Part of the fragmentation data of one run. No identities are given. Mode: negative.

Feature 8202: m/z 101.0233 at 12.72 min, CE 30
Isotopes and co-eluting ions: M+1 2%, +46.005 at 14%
M/Z;Intensity
73.0283;100
59.0126;42
101.0232;36
69.9879;17

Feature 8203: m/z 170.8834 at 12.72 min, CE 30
M/Z;Intensity
124.8902;100
61.9871;9

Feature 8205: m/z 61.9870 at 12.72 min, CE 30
M/Z;Intensity
61.9871;100

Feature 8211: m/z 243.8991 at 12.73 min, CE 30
M/Z;Intensity
61.9871;100
197.9061;43
243.8995;42
215.9206;5
103.9192;4
151.9152;4
149.9126;2

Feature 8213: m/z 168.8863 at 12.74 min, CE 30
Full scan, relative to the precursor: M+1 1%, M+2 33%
M/Z;Intensity
122.8931;100
61.9871;10

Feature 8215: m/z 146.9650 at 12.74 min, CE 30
M/Z;Intensity
61.9871;100

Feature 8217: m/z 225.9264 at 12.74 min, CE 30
M/Z;Intensity
61.9871;100
225.9266;59

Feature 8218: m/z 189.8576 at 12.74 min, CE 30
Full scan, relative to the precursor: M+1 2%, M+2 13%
M/Z;Intensity
143.8643;100
161.8750;49
61.9871;17
189.8575;15

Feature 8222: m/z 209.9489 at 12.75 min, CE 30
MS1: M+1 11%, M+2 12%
M/Z;Intensity
61.9871;100
209.9489;81

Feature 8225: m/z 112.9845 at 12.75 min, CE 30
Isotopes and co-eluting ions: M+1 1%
M/Z;Intensity
68.9943;100
77.7497;81
66.0379;67

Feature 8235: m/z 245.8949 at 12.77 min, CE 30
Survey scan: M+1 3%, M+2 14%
M/Z;Intensity
61.9871;100
199.9014;40
245.8949;39

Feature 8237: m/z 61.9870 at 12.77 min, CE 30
M/Z;Intensity
61.9870;100

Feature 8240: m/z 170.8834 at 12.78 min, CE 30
M/Z;Intensity
124.8902;100
61.9870;9

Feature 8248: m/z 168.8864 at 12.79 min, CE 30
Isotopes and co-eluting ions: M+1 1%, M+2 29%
M/Z;Intensity
122.8931;100
61.9871;9

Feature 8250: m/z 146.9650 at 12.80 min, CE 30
M/Z;Intensity
61.9871;100

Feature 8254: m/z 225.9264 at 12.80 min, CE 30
M/Z;Intensity
61.9870;100
225.9265;57

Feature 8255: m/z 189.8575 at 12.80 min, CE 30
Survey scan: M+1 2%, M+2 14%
M/Z;Intensity
143.8643;100
161.8749;45
61.9871;15
189.8576;13

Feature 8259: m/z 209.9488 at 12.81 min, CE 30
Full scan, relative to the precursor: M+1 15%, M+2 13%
M/Z;Intensity
61.9871;100
209.9489;68

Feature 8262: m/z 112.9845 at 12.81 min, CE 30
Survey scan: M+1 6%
M/Z;Intensity
68.9944;100
93.2867;62
55.5954;61
66.7252;58
64.2823;55
59.7960;54
69.2833;53
61.8807;49
62.5118;48

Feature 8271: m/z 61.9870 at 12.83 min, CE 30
M/Z;Intensity
61.9870;100

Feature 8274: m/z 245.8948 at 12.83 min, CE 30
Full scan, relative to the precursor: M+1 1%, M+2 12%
M/Z;Intensity
61.9871;100
199.9014;39
245.8949;38
153.9081;3

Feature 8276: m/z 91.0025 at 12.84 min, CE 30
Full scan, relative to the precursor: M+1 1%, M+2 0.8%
M/Z;Intensity
72.5339;100
68.0126;80

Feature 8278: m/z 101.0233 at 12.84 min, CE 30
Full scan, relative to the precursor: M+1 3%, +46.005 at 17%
M/Z;Intensity
73.0283;100
64.0529;30
59.0126;29

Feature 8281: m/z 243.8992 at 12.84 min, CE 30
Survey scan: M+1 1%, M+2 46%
M/Z;Intensity
61.9870;100
243.8994;44
197.9061;41
215.9201;4
151.9130;4
103.9191;3

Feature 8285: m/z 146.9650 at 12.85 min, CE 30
M/Z;Intensity
61.9871;100

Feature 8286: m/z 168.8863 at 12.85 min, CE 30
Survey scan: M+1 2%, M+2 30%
M/Z;Intensity
122.8931;100
61.9871;9

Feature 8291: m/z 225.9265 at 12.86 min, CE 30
M/Z;Intensity
61.9871;100
225.9266;65

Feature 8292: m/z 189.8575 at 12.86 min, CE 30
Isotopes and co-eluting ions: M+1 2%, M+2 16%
M/Z;Intensity
143.8643;100
161.8750;46
61.9871;15
189.8576;15

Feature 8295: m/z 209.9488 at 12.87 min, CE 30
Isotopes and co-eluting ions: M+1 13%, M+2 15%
M/Z;Intensity
61.9871;100
209.9488;74

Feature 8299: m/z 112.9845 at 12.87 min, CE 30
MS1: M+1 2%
M/Z;Intensity
68.9944;100
67.5487;70
86.6575;64

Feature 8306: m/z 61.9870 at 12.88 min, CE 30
M/Z;Intensity
61.9870;100

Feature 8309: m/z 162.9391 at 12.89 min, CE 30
M/Z;Intensity
61.9871;100
116.9200;7

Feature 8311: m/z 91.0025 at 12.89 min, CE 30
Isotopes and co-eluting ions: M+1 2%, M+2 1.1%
M/Z;Intensity
62.9377;100
65.6957;87
69.1629;87
67.0461;78

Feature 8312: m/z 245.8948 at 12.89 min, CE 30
M/Z;Intensity
61.9870;100
245.8949;38
199.9013;36
153.9071;2

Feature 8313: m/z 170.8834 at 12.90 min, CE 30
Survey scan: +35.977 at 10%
M/Z;Intensity
124.8902;100
61.9870;10

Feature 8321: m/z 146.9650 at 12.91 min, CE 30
M/Z;Intensity
61.9871;100

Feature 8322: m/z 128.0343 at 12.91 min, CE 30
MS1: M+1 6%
M/Z;Intensity
128.0343;100
74.5022;2

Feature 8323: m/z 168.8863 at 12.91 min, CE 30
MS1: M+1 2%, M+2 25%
M/Z;Intensity
122.8931;100
61.9871;9

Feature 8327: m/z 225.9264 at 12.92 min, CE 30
M/Z;Intensity
61.9871;100
225.9265;65

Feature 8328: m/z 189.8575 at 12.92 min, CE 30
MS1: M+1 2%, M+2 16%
M/Z;Intensity
143.8642;100
161.8750;50
61.9871;17
189.8576;15

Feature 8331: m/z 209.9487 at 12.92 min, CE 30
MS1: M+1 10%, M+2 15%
M/Z;Intensity
61.9871;100
209.9487;80

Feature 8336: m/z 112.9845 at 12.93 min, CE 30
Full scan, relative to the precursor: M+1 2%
M/Z;Intensity
68.9946;100
60.8597;89
88.8974;80
96.6288;75

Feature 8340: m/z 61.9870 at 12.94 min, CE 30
M/Z;Intensity
61.9870;100

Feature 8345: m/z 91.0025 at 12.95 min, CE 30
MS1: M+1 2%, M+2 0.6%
M/Z;Intensity
53.7074;100
62.1960;90
76.5315;83

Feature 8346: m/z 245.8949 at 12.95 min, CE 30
M/Z;Intensity
61.9871;100
245.8949;41
199.9014;41

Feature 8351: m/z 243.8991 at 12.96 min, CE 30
M/Z;Intensity
61.9871;100
197.9061;44
243.8995;41
215.9204;4
151.9141;3
103.9192;3

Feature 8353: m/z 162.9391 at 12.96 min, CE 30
M/Z;Intensity
61.9870;100
116.9199;6

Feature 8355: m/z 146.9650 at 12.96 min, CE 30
M/Z;Intensity
61.9871;100

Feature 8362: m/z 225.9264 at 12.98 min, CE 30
M/Z;Intensity
61.9870;100
225.9265;66

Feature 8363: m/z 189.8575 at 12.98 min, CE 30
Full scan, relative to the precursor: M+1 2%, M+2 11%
M/Z;Intensity
143.8643;100
161.8750;46
61.9871;15
189.8574;15

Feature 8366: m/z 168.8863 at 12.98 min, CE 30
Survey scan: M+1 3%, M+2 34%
M/Z;Intensity
122.8931;100
61.9871;9

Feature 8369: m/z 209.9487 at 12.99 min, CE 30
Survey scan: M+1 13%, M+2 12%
M/Z;Intensity
61.9871;100
209.9489;73

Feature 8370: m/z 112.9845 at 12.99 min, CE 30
M/Z;Intensity
68.9946;100
95.9973;59
95.8956;55
70.2270;54
101.2187;49
76.7917;47

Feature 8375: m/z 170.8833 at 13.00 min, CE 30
M/Z;Intensity
124.8902;100
61.9871;10

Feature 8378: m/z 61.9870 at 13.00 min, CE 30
M/Z;Intensity
61.9870;100

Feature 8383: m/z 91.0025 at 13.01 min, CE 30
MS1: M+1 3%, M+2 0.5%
M/Z;Intensity
50.3924;100

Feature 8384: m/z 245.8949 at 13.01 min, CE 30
M/Z;Intensity
61.9871;100
245.8948;41
199.9014;39

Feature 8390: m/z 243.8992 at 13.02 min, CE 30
M/Z;Intensity
61.9871;100
197.9061;45
243.8994;41
215.9204;3
151.9127;3
103.9191;2

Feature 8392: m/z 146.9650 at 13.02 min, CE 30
M/Z;Intensity
61.9871;100

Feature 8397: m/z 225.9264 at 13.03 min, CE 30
M/Z;Intensity
61.9871;100
225.9265;61

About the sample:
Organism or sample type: Arabidopsis thaliana
Instrument: Thermo Q Exactive HF hybrid Orbitrap
This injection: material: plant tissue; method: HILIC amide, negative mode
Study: Arabidopsis Nit1 knockout metabolomics
